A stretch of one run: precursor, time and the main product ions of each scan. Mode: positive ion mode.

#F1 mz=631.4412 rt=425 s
M/Z: 631.4365 629.4081 613.4236 589.3422 535.3649 515.3700 506.3351 505.3442 447.2996 431.3000 429.3694 429.2953 389.2486 371.2426 346.7853 334.1203 333.1925 333.1634 331.2305 331.1971 251.1818 248.0621 235.1100 233.0838 213.1350 165.0857 149.1001 110.1048
RA: 999 148 134 155 131 136 166 169 277 129 138 131 195 143 129 134 160 174 129 141 129 136 124 183 129 216 124 141

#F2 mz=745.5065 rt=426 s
M/Z: 745.5055 743.4973 743.4050 713.9924 665.5917 629.8955 519.3162 475.3522 463.2610 453.3885 437.2269 435.3439 402.2331 367.1764 363.2244 334.1893 317.1675 314.2835 310.1270 297.1410 279.1487 249.1013 227.1607 222.2293 202.1302 138.0676 127.8860 108.0880
RA: 999 67 30 30 31 38 29 36 48 30 38 31 33 32 30 31 32 32 33 45 31 34 31 35 35 28 28 29

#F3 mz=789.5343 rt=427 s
M/Z: 789.5338 787.5668 787.4968 787.0427 786.5450 786.0532 785.5397 675.4419 593.4476 591.3471 503.1827 464.2668 447.2795 445.2451 408.2992 393.2203 387.3239 350.1706 323.1547 288.1202 282.9758 227.1684 184.0773 171.1157 163.1069 158.9733 139.0811 76.9152
RA: 999 95 162 94 167 500 406 94 87 110 83 97 87 140 86 115 94 86 99 87 91 97 87 86 148 100 83 83

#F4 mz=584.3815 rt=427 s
M/Z: 584.3819 582.4254 582.3942 581.4376 581.3921 581.3654 494.2923 445.3080 421.2471 395.3565 294.1732 293.1776 292.1576 282.2337 277.1490 275.1663 275.0937 253.0477 226.1714 225.1120 203.1096 187.1548 183.1084 155.1157 121.1040 112.8403 110.0589 95.0445
RA: 999 97 264 134 179 246 97 99 130 145 151 97 112 106 128 102 106 108 112 108 95 119 100 117 115 95 93 97

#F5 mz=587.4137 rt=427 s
M/Z: 587.4099 585.4732 585.3810 584.9188 584.8754 584.3740 473.2735 443.2878 430.3175 419.2673 383.3113 317.1685 315.2254 313.2198 304.0776 266.1927 263.0131 261.1410 247.1140 239.2441 227.1893 211.0008 167.0819 139.0389 127.1181 122.9447 97.0969 91.0569
RA: 999 108 301 126 378 329 130 115 144 110 112 164 216 108 112 112 117 117 112 122 108 117 108 119 115 162 137 110

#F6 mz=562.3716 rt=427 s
M/Z: 562.3707 560.4167 560.2865 559.4119 559.3542 493.5808 492.3534 439.3069 415.2594 388.2873 377.3261 359.2156 348.2940 347.2519 306.2278 291.1495 261.1462 253.1068 251.1270 250.1522 233.1103 221.1191 179.0668 175.0503 165.0984 151.1100 121.1062 71.9526
RA: 999 86 58 243 70 53 53 46 44 47 47 63 45 52 52 45 110 72 69 52 75 47 44 57 50 72 50 50

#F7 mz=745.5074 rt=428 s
M/Z: 745.5087 743.5980 743.5201 743.4789 708.1748 674.4493 659.4491 581.4176 571.3325 503.3240 463.2581 430.2857 394.8699 316.1929 313.2230 305.1254 302.0971 275.1594 271.0910 242.1252 237.1692 159.1234 155.0784 151.1587 149.1315 134.0686 107.0855 71.8800
RA: 999 115 130 113 70 75 76 80 71 85 89 113 82 75 75 106 76 68 72 71 76 76 82 75 76 85 80 82

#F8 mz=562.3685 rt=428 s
M/Z: 562.3688 560.4217 560.1589 559.4177 559.1099 547.3633 545.4924 545.4274 427.1919 405.2704 381.3474 365.1328 359.2196 345.6563 309.1364 302.2112 268.1328 261.1442 255.1204 233.1168 227.1292 223.1342 217.1129 207.1340 203.1320 196.0752 177.0923 155.1403
RA: 814 547 56 999 66 58 53 51 52 58 58 69 82 53 91 62 58 90 52 84 53 55 49 105 67 59 51 55

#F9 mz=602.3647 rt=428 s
M/Z: 602.3672 600.4094 543.3529 542.3443 490.3078 482.3312 430.2126 370.1992 333.1610 317.1730 293.1506 292.1517 275.1580 274.1537 256.1342 246.1487 233.1183 229.1420 229.1174 228.1396 219.1355 201.1273 183.1142 149.1399 145.0649 119.0881 118.0769 97.1046
RA: 999 165 167 305 138 138 142 151 151 130 140 222 128 147 124 368 126 163 144 362 222 270 177 136 203 169 132 206

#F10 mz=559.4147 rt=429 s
M/Z: 559.4130 557.3794 557.3458 409.3398 408.2904 386.1191 361.2522 355.9803 348.2639 343.2206 337.2206 333.1573 302.2182 301.2078 283.1729 277.1487 275.0769 261.1859 261.1423 234.1441 233.1129 233.0743 207.1315 194.1143 193.1295 186.9860 181.0946 163.1088
RA: 999 85 83 48 54 50 52 54 51 51 47 53 89 439 54 57 67 47 149 60 64 52 55 50 57 52 48 50

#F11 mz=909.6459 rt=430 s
M/Z: 909.6459 907.5612 906.5936 905.6433 843.4486 662.3878 656.3931 612.3657 531.3248 529.2743 510.3487 509.3434 507.3285 482.3397 465.5135 450.3525 447.2492 337.1090 333.1626 307.1800 207.1418 207.1017 200.1584 193.1815 191.1146 155.0955 107.0874 91.0548
RA: 999 74 67 36 31 28 34 25 26 32 37 64 35 27 25 25 28 27 26 27 41 30 28 25 31 29 38 33

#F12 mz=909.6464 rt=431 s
M/Z: 909.6451 907.6016 907.5582 906.6154 906.5756 905.6207 775.5485 680.4568 552.3771 538.8286 531.3116 521.3766 510.3647 505.3062 487.3259 453.3391 452.3418 451.3133 448.3288 419.2288 417.2622 367.2133 347.2731 341.2114 327.2164 317.1621 251.0958 175.1550
RA: 999 32 40 28 40 30 20 32 20 24 25 26 24 24 26 21 27 21 20 23 20 27 20 20 22 20 24 22

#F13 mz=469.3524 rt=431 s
M/Z: 469.3583 467.3211 466.8203 466.3183 450.1875 429.3556 387.3188 343.2211 339.1905 332.2100 316.1571 300.1503 278.2847 226.1767 208.1244 188.1539 173.9570 172.8546 169.0975 168.1317 161.1008 139.1089 136.0952 121.0948 111.0936 105.0666 100.0719 91.0566
RA: 648 560 889 746 483 527 659 472 450 483 439 494 450 450 472 571 527 538 999 461 450 538 450 472 516 428 428 812

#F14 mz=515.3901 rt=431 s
M/Z: 515.3906 513.3656 477.3297 474.2588 358.7575 347.2567 340.2938 313.2738 302.0550 294.3291 271.1952 269.1100 257.2498 248.1310 245.1416 227.1826 220.1230 219.1035 217.0538 213.1139 198.9924 191.0576 173.0193 168.9734 158.0888 128.9605 106.0690 94.8679
RA: 999 182 100 141 103 112 112 107 107 114 105 105 110 139 112 116 100 116 121 100 132 123 130 103 98 114 114 103

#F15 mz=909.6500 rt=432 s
M/Z: 909.6498 906.5673 905.6144 727.9174 646.3969 633.2990 594.4365 556.4009 522.4279 509.3556 507.3382 504.3032 363.2852 350.2005 347.1780 333.8696 333.1360 331.2008 329.1809 308.2774 304.1679 301.2145 288.1878 285.1913 249.1530 229.0876 223.1256 184.0682
RA: 999 41 33 36 28 32 28 30 29 35 34 33 28 30 28 35 29 39 30 28 28 29 28 37 33 30 33 44

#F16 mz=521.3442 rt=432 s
M/Z: 521.3427 519.3471 519.2618 518.3364 518.2775 517.2323 509.3888 506.3505 457.3732 390.3316 377.3079 321.1882 317.3828 313.2669 293.2055 267.1215 265.1557 265.1185 262.1078 211.0927 210.0816 209.0803 185.1283 175.9695 175.1056 163.0760 133.1007 109.0619
RA: 999 208 104 85 100 87 87 90 125 94 87 87 92 154 114 169 92 227 100 362 269 410 104 112 100 85 114 117

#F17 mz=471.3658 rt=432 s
M/Z: 471.3655 468.2947 415.2555 408.3352 407.3364 404.3508 349.2708 327.1457 323.2442 303.1284 281.1324 262.8133 253.1744 251.1409 251.0449 212.1549 205.1374 179.1281 159.1111 157.0987 153.0596 149.1317 147.0506 145.0967 121.0996 119.0818 109.1014 107.0877
RA: 999 107 131 107 107 131 136 105 152 105 125 136 146 115 128 110 157 120 118 107 118 115 133 118 107 118 141 105

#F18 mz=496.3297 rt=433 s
M/Z: 496.3321 494.3431 493.2232 481.3563 477.3335 466.3259 445.3712 443.1038 427.1884 395.2459 372.2733 313.2768 301.1823 285.0872 245.7219 245.1393 227.1295 210.0689 191.1890 175.1109 172.1057 157.0834 140.0726 135.0778 133.1012 131.0845 123.0791 56.9569
RA: 999 203 120 141 267 115 111 113 122 126 118 182 135 120 109 169 167 105 118 107 128 109 173 120 109 111 180 105

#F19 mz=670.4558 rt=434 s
M/Z: 670.4583 668.4404 668.2993 667.4524 651.4437 635.4607 598.0109 428.3612 403.7518 402.2708 402.2351 401.2298 395.2197 386.2424 385.2361 378.7667 367.2686 343.2437 337.1810 337.0958 333.2345 313.2718 313.1781 311.2913 233.1721 201.1677 188.8265 107.0903
RA: 999 57 27 86 47 34 23 26 26 23 35 56 23 26 23 27 24 27 29 32 23 29 31 37 37 23 23 23

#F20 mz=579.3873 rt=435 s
M/Z: 579.3893 577.4050 577.2924 576.3926 563.3360 498.4035 447.2488 381.1770 336.1879 325.1689 323.1485 321.1667 307.1959 295.3236 282.1501 267.1175 265.1815 265.1458 261.1042 205.0042 196.9674 183.0670 162.0972 151.0929 147.0795 129.0693 119.0861 103.0500
RA: 999 145 60 137 88 64 61 64 66 74 89 61 64 64 70 197 67 71 60 78 69 58 80 60 69 75 66 60

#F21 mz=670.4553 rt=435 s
M/Z: 670.4561 668.4532 667.9473 667.5397 667.4630 649.4639 603.4076 545.3498 521.4010 511.3292 494.2658 402.2256 401.2216 365.1382 361.2601 345.1740 337.1512 327.2357 295.1631 280.1729 279.1769 267.2677 233.0715 223.1344 157.0833 153.1407 135.0838 124.9993
RA: 999 29 20 21 64 30 22 29 21 21 19 28 49 33 22 24 20 37 21 19 23 21 19 27 19 22 23 20

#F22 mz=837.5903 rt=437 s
M/Z: 837.5897 835.5775 824.4391 592.3979 547.3905 539.3807 528.3036 524.3621 523.3623 483.3813 481.2632 417.2498 393.2171 383.2069 377.2203 363.2326 349.2292 336.2085 291.1486 261.1433 239.1216 228.1649 225.0995 223.1407 189.0889 171.0484 145.1065 53.9644
RA: 999 77 50 48 50 81 42 57 96 46 42 42 57 52 42 45 49 44 57 49 47 50 42 43 42 51 42 51

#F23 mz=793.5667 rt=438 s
M/Z: 793.5661 791.5129 790.5225 788.3193 776.4887 735.4543 681.4410 662.3854 659.5021 548.7406 548.4026 508.2547 502.3410 498.2891 493.2770 487.3987 479.3371 440.2544 439.3578 431.3378 416.3672 402.0077 363.1834 227.1508 221.1196 184.0695 181.1166 109.0642
RA: 999 62 21 23 20 20 22 20 20 20 21 19 22 20 18 19 21 20 31 19 18 20 18 22 29 34 25 24

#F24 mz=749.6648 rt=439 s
M/Z: 749.6653 747.6145 746.6065 745.6103 726.2760 683.6130 675.5463 577.4431 541.2465 499.4211 495.3186 435.3475 421.2845 418.3507 367.2845 329.2656 323.1918 306.9763 301.2437 269.1370 267.1668 250.1967 209.1544 171.0304 165.0779 144.1670 119.1041 107.1038
RA: 999 43 21 31 20 20 28 31 24 22 21 29 21 21 22 23 31 20 20 31 21 20 21 27 20 20 20 19

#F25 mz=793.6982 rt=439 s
M/Z: 793.6972 791.6575 790.6628 645.5783 562.4786 536.3535 523.9312 519.4662 518.3608 472.2901 469.4894 451.4224 450.3916 437.3829 379.2679 325.2256 317.2190 309.2228 287.1910 277.1927 273.2305 233.1855 207.8879 184.1040 167.1335 149.1254 144.1121 131.1055
RA: 999 196 90 68 65 81 65 71 62 62 63 63 67 71 65 66 72 66 68 62 67 100 65 246 71 61 59 59

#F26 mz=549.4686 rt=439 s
M/Z: 549.4656 547.4774 547.4582 546.4569 531.4780 507.4706 471.4694 433.3207 339.3344 313.3255 297.1880 276.1739 271.2159 267.1695 253.1983 249.1531 245.1716 242.1604 200.0382 181.1122 176.1236 151.0746 150.1252 147.1479 147.1117 131.1100 124.0109 109.1178
RA: 999 246 128 118 98 96 104 107 89 107 118 120 98 96 89 87 102 91 96 91 91 96 100 102 104 87 104 109

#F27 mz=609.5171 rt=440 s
M/Z: 609.5146 607.5289 606.5551 606.5184 578.0163 555.5386 542.8207 465.3619 433.4311 424.3842 369.2538 365.3126 299.2176 291.2596 276.2136 267.7067 251.1740 249.1882 224.1567 214.1595 197.1684 188.1674 182.8049 163.0999 146.1581 137.1206 123.1024 81.0353
RA: 999 442 206 304 152 157 149 280 138 138 125 138 136 138 130 157 138 136 133 141 171 138 144 133 144 136 187 133

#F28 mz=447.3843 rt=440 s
M/Z: 447.3858 445.3954 427.4417 406.2050 314.2382 299.1007 297.3081 283.2593 269.2390 255.8316 231.1822 226.9852 218.1915 194.1419 181.1256 179.2090 162.1299 159.1423 147.1214 145.1477 145.1248 129.0920 128.0832 117.0891 115.0704 110.1256 95.1053 86.9134
RA: 999 851 417 530 426 417 573 478 513 434 443 408 478 408 469 452 521 460 443 452 591 573 487 573 417 434 460 495

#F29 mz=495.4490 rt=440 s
M/Z: 495.4445 493.4611 492.4145 479.4437 389.2590 383.4037 381.3354 359.2906 346.8663 323.2408 313.3198 310.3058 265.2913 254.9227 251.1677 247.0653 236.1176 183.1329 181.0720 175.1458 165.1239 165.0830 163.1392 158.9926 149.1181 145.1309 113.0413 111.0960
RA: 999 49 78 58 63 49 89 54 57 76 55 69 67 52 51 57 59 58 54 88 74 51 52 49 51 62 62 58

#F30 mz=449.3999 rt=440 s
M/Z: 449.4005 447.3646 443.6562 396.8446 391.4003 382.4308 363.3922 362.2709 354.0888 347.7595 337.3764 330.3418 319.3421 284.0720 283.2916 273.0859 199.1812 193.8871 193.1180 186.1406 173.1304 171.1396 142.1019 120.1111 109.1178 97.0996 54.9229 45.0237
RA: 999 45 47 40 38 40 40 44 35 57 43 38 51 40 38 39 35 38 35 37 64 50 45 42 41 50 53 37

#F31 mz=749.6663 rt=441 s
M/Z: 749.6642 747.6368 747.5829 747.0837 746.6422 745.6503 745.5975 696.5687 652.5732 549.5085 487.4103 430.4649 424.3759 373.2541 351.2393 338.2710 293.1530 283.1844 250.2168 210.1391 207.1374 198.9988 184.0966 153.1175 142.9590 125.1207 117.0963 108.0402
RA: 999 54 97 43 94 40 42 40 42 37 36 36 37 36 37 45 37 39 39 50 40 40 37 38 35 38 39 45

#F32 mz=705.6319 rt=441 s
M/Z: 705.6313 703.5870 702.5943 701.5691 689.6062 687.5699 671.5738 658.5663 584.4556 513.4914 450.4047 450.2401 444.5196 420.3706 417.2857 411.3112 397.2765 395.2615 394.3803 394.3369 390.3427 377.7164 377.3069 375.2842 361.2701 305.2053 181.1202 171.0226
RA: 999 35 17 16 16 15 18 16 15 15 16 16 16 15 17 14 15 19 16 21 17 15 16 22 19 14 16 18

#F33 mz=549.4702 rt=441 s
M/Z: 549.4673 547.4523 535.4327 511.4745 489.4012 437.3496 408.4486 407.3762 391.3452 379.3453 372.2136 366.2144 362.8995 309.2347 305.1914 297.2223 295.2046 294.1890 255.1926 249.1597 221.1525 215.1423 211.1299 207.1259 207.0941 165.1162 163.0967 153.1163
RA: 999 211 72 78 120 75 76 72 78 68 90 83 81 76 102 72 68 70 72 83 76 83 70 81 80 83 75 83

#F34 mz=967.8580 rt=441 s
M/Z: 967.8550 965.8288 965.7797 965.7191 964.8291 964.8064 695.3830 605.4486 571.4727 547.4453 537.4550 497.1703 496.4556 495.4442 485.3402 449.4269 387.3193 382.3220 363.3126 351.2505 343.1982 331.2714 313.3293 279.2194 243.1796 159.1481 145.1237 61.9133
RA: 999 28 18 35 20 26 18 18 18 23 32 21 21 42 17 17 19 17 20 20 20 20 19 18 18 21 18 18

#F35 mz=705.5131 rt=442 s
M/Z: 705.5132 704.0022 703.4597 702.4271 688.4350 652.7731 563.9127 543.3594 516.3777 502.1224 449.1986 447.2365 409.3005 403.2566 393.2223 365.1292 347.1450 317.1657 270.1495 261.1054 239.2506 237.1135 220.2096 213.1091 190.9280 190.1375 163.0736 145.1085
RA: 999 22 46 24 18 16 19 17 16 20 17 16 16 23 17 16 16 17 16 37 32 20 18 17 16 18 16 17

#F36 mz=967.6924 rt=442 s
M/Z: 967.6923 965.7070 965.6581 965.5927 964.6662 851.6176 819.1715 727.4138 676.2855 547.4135 533.3684 521.3397 505.3376 505.3055 495.3672 450.3188 449.3246 441.2070 431.3417 409.3708 399.1936 387.2892 341.3063 243.1821 221.1194 157.1060 151.1151 108.9001
RA: 999 35 39 26 22 27 23 20 27 22 20 28 25 22 27 34 40 21 21 20 21 21 21 21 21 22 29 23

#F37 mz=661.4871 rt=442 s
M/Z: 661.4861 659.4416 658.4127 655.3973 623.6685 527.2025 496.8827 471.7526 446.1311 415.2883 412.5010 395.1001 379.2233 361.2015 349.2786 343.2141 335.1465 333.1992 333.1650 319.1900 227.1232 225.1591 208.1397 183.0995 148.1234 122.0975 121.1022 79.0435
RA: 999 51 25 11 11 11 13 12 11 11 11 11 11 15 14 11 11 14 16 11 13 10 11 11 12 11 11 12

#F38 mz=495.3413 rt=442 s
M/Z: 495.3433 493.3847 493.3484 492.4172 455.3450 391.0355 339.3056 331.9832 327.2907 321.3275 260.7448 244.1257 239.2721 239.2260 238.1446 237.0963 233.1569 219.1780 205.1640 205.0844 192.1858 188.1303 183.0984 165.0833 155.0688 153.1409 145.0969 125.1018
RA: 999 56 48 27 47 26 27 28 28 30 28 26 26 33 33 29 35 36 45 29 31 26 53 35 29 38 29 38

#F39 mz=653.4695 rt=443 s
M/Z: 653.4705 651.4662 651.4319 634.4432 629.7416 593.9135 572.6110 477.3579 452.3185 441.3145 423.2442 395.2217 314.1605 289.1814 265.1397 251.1726 212.1066 211.0944 209.1133 205.0785 201.1507 198.0828 193.1214 188.1575 175.1110 153.0966 129.9883 111.1213
RA: 999 301 429 201 128 160 149 212 125 155 133 138 138 133 138 144 152 633 171 125 130 130 130 168 149 128 125 136

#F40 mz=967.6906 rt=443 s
M/Z: 967.6929 965.6423 963.6924 963.6027 890.6414 689.4943 537.4520 531.3245 521.3874 511.9868 457.3186 450.3182 449.3250 431.2510 429.2753 415.1993 397.1701 365.1756 359.1775 309.2842 298.6895 245.1303 183.1195 179.0724 163.1143 123.1258 123.0795 110.1050
RA: 999 39 26 48 23 23 22 25 33 27 28 22 84 22 24 22 22 26 24 22 24 22 22 23 22 22 28 25

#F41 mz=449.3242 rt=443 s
M/Z: 449.3226 447.3506 447.2845 433.2975 432.3336 383.6937 378.3334 363.2857 333.2200 329.2427 329.1706 265.1982 265.1593 263.2265 263.1555 247.0582 217.2014 158.9985 157.1086 150.1073 145.0993 143.0776 141.0654 119.0820 117.9887 109.0247 99.0802 95.0796
RA: 999 117 112 110 97 85 66 112 73 124 110 105 95 100 115 78 78 88 88 71 80 83 73 97 105 88 107 129

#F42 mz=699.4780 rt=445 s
M/Z: 699.4764 697.4834 696.4619 695.4747 682.9783 675.1641 661.4338 637.4780 568.1661 565.3920 542.4563 526.4766 508.4295 500.9069 401.2328 385.2249 367.2266 361.2219 305.2235 257.1739 245.1428 226.9512 169.0776 147.8960 125.0907 111.0794 109.0641 93.0680
RA: 999 134 39 48 32 31 42 37 30 32 34 30 30 33 88 33 38 41 30 30 30 67 34 30 34 30 31 29

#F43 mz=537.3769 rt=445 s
M/Z: 537.3752 535.3620 534.3840 511.4380 467.3353 431.2676 410.2668 328.2368 327.2955 318.7699 314.2735 313.2816 295.1670 291.0817 286.0957 227.0280 225.1147 211.0871 207.0997 206.0508 200.1086 198.0941 181.0871 171.0978 147.1160 137.0999 115.0502 112.0856
RA: 999 188 183 79 80 80 102 104 100 94 77 75 79 77 100 84 77 80 94 86 92 90 116 108 130 92 80 118

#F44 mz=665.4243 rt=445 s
M/Z: 665.4254 663.4761 663.1481 662.4838 661.4884 543.2809 535.3979 529.3600 527.3215 484.4398 484.3611 469.3526 409.1764 353.2665 282.2141 239.0877 238.2184 231.1392 211.0946 205.2039 192.1114 189.1163 171.1061 167.0720 159.0963 125.0968 112.1361 105.0729
RA: 999 384 147 414 272 166 133 174 199 133 231 142 215 142 131 144 131 144 327 150 150 133 218 264 131 133 136 171

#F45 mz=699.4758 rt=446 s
M/Z: 699.4761 697.4630 696.4825 667.4774 630.7193 563.3879 523.3826 445.2579 430.9134 429.2439 427.2393 403.2423 401.2271 399.2328 381.2275 363.2509 362.9175 359.1882 350.7365 337.1024 291.2047 226.9525 215.1865 189.1187 165.1240 107.9682 97.9255 91.0872
RA: 999 114 35 44 20 22 26 33 21 22 20 27 53 42 23 22 30 21 20 20 25 49 32 21 37 22 27 21

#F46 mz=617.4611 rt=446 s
M/Z: 617.4592 615.4264 614.4380 594.1600 518.3542 492.2697 469.3487 363.1751 347.2242 335.2188 322.2439 317.1705 301.1443 279.1155 261.1043 247.1703 231.1085 184.0724 182.0970 172.1239 162.0542 152.1188 151.1076 129.0716 119.1035 117.0701 111.0897 109.1055
RA: 999 148 66 67 57 51 53 62 52 67 51 120 59 58 53 62 55 51 57 66 52 61 122 68 59 63 73 55

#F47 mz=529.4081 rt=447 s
M/Z: 529.4070 527.3810 527.3417 522.9778 506.5919 505.4737 503.4683 485.6740 459.6596 404.3187 402.2621 391.3575 353.8679 341.2419 336.0130 260.1412 256.3100 226.0549 213.1640 203.1844 189.1665 179.1120 159.8519 121.0996 111.0834 107.0856 95.0872 91.0550
RA: 999 22 15 11 11 10 11 12 10 14 11 10 12 11 10 12 10 10 18 16 10 10 13 10 11 10 12 11

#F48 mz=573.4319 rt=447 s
M/Z: 573.4312 571.3896 564.0294 553.3508 490.4267 453.3414 431.2292 426.3334 399.2841 381.3242 377.2192 364.8517 363.2809 335.2003 333.1719 333.1174 322.2542 316.1152 315.1016 289.8642 279.1518 252.7376 249.1466 233.1259 209.1905 209.1272 173.9655 155.0883
RA: 999 44 35 34 28 27 26 30 28 29 31 26 28 26 52 28 31 43 26 28 29 32 27 30 31 32 28 31

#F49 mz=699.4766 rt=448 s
M/Z: 699.4764 697.4634 696.4711 683.4691 540.4528 517.3903 445.2449 441.2842 441.1422 433.3399 430.9146 403.3552 401.2307 362.9550 349.2777 317.2195 289.1909 267.1504 235.1646 228.1432 227.1269 219.1128 207.1764 207.1020 206.0902 191.1035 139.0740 135.1160
RA: 999 64 36 34 29 25 47 26 26 36 25 30 56 26 28 25 27 39 33 27 56 29 33 28 26 25 43 25

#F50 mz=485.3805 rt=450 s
M/Z: 485.3800 483.3479 482.4055 474.3206 469.3705 447.3559 445.3089 416.3011 392.0576 388.3771 324.1919 294.2070 251.1374 246.1145 209.1143 184.1230 167.1024 156.9935 151.1170 150.0996 148.0867 140.0748 139.1060 132.0844 127.0709 123.0828 94.8681 79.0840
RA: 999 42 31 22 23 25 26 24 25 23 23 26 34 28 53 37 39 24 36 32 25 24 27 23 26 31 30 28

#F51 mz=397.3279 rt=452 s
M/Z: 397.3248 395.2845 394.3204 379.2065 378.2429 367.4500 365.7557 364.1337 353.4333 299.0767 254.7740 252.1907 236.9271 232.0249 213.1258 190.9164 174.9920 167.0584 159.1132 156.9833 147.1057 131.0920 50.0555
RA: 999 32 40 54 28 67 54 63 57 82 38 73 63 92 28 54 50 47 53 73 67 63 69

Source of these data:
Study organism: Homo sapiens
Instrument: maXis
Study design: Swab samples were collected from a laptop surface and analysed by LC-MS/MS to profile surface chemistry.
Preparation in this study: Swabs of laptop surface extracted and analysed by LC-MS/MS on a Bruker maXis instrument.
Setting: laptop surface
Material: laptop surface swab
Title: laptop v3
Keywords: Laptop
